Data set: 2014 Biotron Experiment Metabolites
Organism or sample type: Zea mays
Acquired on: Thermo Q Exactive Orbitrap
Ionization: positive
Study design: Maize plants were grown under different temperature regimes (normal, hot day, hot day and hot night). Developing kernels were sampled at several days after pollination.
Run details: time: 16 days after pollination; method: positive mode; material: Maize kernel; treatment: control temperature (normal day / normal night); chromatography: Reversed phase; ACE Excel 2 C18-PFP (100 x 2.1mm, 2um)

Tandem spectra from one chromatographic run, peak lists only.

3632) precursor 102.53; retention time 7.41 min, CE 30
MZ	56.9657	79.0185	88.0237	97.0289
Abundance	100	34	51	7

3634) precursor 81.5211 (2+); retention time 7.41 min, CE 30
MZ	56.9658	59.5222	67.5107	68.5273	71.0301	75.4895	76.5162	85.5212	89.7050	110.1903	142.9134	145.2045	149.0965	162.5197
Abundance	100	13	31	13	50	6	64	12	5	6	5	5	5	5

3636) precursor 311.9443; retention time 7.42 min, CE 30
MZ	238.9159	242.3625	266.9140	288.9279
Abundance	31	22	27	100

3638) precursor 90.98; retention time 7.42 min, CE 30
MZ	56.9657	79.0189	88.0239
Abundance	100	8	13

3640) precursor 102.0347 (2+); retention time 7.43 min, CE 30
MZ	56.9656	58.5055	59.0614	60.0452	67.5106	70.0134	76.5159	79.0186	85.5210	88.0239	97.0292
Abundance	100	7	5	7	32	5	38	30	7	58	5

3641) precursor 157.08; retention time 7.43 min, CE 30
MZ	53.9399	56.9657	70.0657	74.9384	92.9487	95.0862	97.0082	97.0653	97.9918	106.9924	111.0810	111.9685	112.0762	115.9645	116.0020	125.0028	126.9555	129.9791	133.9749	139.0752	144.9662	157.0837
Abundance	18	57	4	6	5	23	23	25	4	9	4	8	8	29	8	100	7	6	30	9	7	57

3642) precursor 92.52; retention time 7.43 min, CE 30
MZ	55.8873	56.9656	59.5646	60.9585	63.3469	65.1949	69.5071	78.5122	90.0202	90.3961
Abundance	7	9	7	100	7	8	38	57	19	7

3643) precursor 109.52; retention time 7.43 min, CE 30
MZ	86.0069	87.0047	96.0100
Abundance	5	100	27

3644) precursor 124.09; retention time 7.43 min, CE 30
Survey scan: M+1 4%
MZ	56.9656	58.9617	60.9585	68.0123	72.0098	77.0175	79.0186	80.0165	81.0150	88.0239	89.0216	90.0202	96.0448	97.0290	99.0256	124.0871
Abundance	77	7	40	5	5	8	67	10	50	100	15	79	5	10	9	49

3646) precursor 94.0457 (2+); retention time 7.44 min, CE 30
MZ	59.5221	68.5274	71.0299	71.5306	72.0288	80.0351	80.5358	81.0337	82.5379	118.0353
Abundance	12	12	100	15	9	56	9	6	5	4

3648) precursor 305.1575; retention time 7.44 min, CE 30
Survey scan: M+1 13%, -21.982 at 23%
MZ	162.0559	305.1579
Abundance	2	100

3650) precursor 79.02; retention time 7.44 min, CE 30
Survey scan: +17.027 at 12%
MZ	56.9658	58.5054	60.0453	61.0405	67.5107	76.5161
Abundance	100	4	20	9	30	46
